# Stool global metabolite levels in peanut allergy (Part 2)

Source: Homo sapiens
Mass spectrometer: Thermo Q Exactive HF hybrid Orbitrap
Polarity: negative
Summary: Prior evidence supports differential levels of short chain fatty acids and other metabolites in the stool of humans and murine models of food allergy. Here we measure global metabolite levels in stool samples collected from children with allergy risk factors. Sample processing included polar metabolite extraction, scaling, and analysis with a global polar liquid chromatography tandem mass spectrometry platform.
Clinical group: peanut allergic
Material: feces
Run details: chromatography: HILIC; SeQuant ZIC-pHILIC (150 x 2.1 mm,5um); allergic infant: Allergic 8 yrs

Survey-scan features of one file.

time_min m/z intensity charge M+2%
9.97 209.0451 2.7e5 1 -
9.97 203.0920 2.0e5 - -
9.97 158.1181 1.7e5 - -
9.97 101.0235 1.1e5 - -
9.97 160.0609 1.0e5 - -
9.97 99.0440 7.9e4 - -
9.97 206.1028 7.5e4 - -
9.97 174.1129 7.3e4 - -
9.97 193.0711 6.9e4 - -
9.97 128.0710 6.3e4 - -
9.97 123.9011 5.4e4 - -
9.97 298.1295 5.0e4 - -
9.97 166.9568 4.1e4 - -
9.97 91.0389 4.1e4 - -
9.99 253.0927 1.2e5 - -
9.99 188.0561 1.2e5 - -
9.99 224.0561 1.1e5 - -
9.99 267.0720 7.3e4 - -
9.99 113.5393 7.2e4 - -
9.99 113.0236 5.8e4 - -
9.99 89.0083 5.4e4 - -
9.99 122.5447 4.7e4 - -
9.99 247.0643 4.6e4 - -
9.99 159.0295 4.0e4 - -
10.02 172.0610 2.3e5 1 -
10.02 188.0923 2.1e5 - -
10.02 231.0983 5.9e4 - -
10.05 173.0926 1.6e5 - -
10.05 123.9013 7.1e4 - -
10.05 202.0827 5.5e4 - -
10.05 302.0881 4.9e4 - -
10.05 116.9276 4.9e4 - -
10.05 103.9979 4.4e4 - -
10.05 135.0444 4.2e4 - -
10.05 243.1347 4.0e4 - -
10.07 239.0050 8.1e4 - -
10.07 248.0209 4.9e4 - -
10.09 174.0767 2.4e5 1 -
10.09 145.0612 1.0e5 - -
10.09 111.0191 7.3e4 - -
10.09 154.9980 6.3e4 - -
10.09 128.0346 5.8e4 - -
10.12 102.0359 5.8e4 - -
10.12 115.0391 4.7e4 - -
10.12 246.1095 4.4e4 - -
10.12 232.0936 4.0e4 - -
10.12 117.0185 3.9e4 - -
10.12 284.1250 3.8e4 - -
10.14 96.9514 8.1e4 - -
10.14 204.1234 5.2e4 - -
10.14 96.9859 4.2e4 - -
10.14 85.0285 4.2e4 - -
10.14 92.0206 3.9e4 - -
10.17 215.0323 8.3e4 - -
10.17 289.1041 5.0e4 - -
10.17 179.0994 4.9e4 - -
10.17 179.0127 4.8e4 - -
10.19 216.0873 2.6e5 1 -
10.19 185.0217 1.6e5 - -
10.19 96.9860 7.6e4 - -
10.19 212.0561 4.6e4 - -
10.19 258.0620 4.4e4 - -
10.22 359.0749 1.5e5 1 35
10.22 191.0379 9.4e4 - -
10.22 202.0205 5.7e4 - -
10.22 270.1094 5.3e4 - -
10.22 132.8672 5.3e4 - -
10.22 89.0084 5.1e4 - -
10.22 187.0186 4.4e4 - -
10.25 102.0739 8.7e4 - -
10.25 128.0346 7.5e4 - -
10.25 154.9980 6.6e4 - -
10.25 287.0536 5.8e4 - -
10.25 258.1094 5.1e4 - -
10.25 74.9926 4.9e4 - -
10.25 117.0185 4.8e4 - -
10.25 244.1662 3.8e4 - -
10.27 116.9276 1.8e5 - -
10.27 196.0611 7.5e4 - -
10.27 135.8940 7.2e4 - -
10.27 259.0935 5.3e4 - -
10.27 129.5525 5.3e4 - -
10.27 148.0431 5.3e4 - -
10.27 163.0395 4.9e4 - -
10.27 131.0901 4.4e4 - -
10.27 261.1169 3.9e4 - -
10.27 158.0820 3.8e4 - -
10.27 255.8218 3.7e4 - -
10.29 288.1201 1.6e5 - -
10.29 242.0666 9.8e4 - -
10.29 102.0731 7.5e4 - -
10.29 290.0882 7.1e4 - -
10.29 320.1349 6.9e4 - -
10.29 218.1030 6.1e4 - -
10.29 184.0610 5.7e4 - -
10.29 202.1224 5.3e4 - -
10.29 217.0479 4.9e4 - -
10.29 202.0184 4.8e4 - -
10.29 343.1031 4.6e4 - -
10.29 166.9569 4.2e4 - -
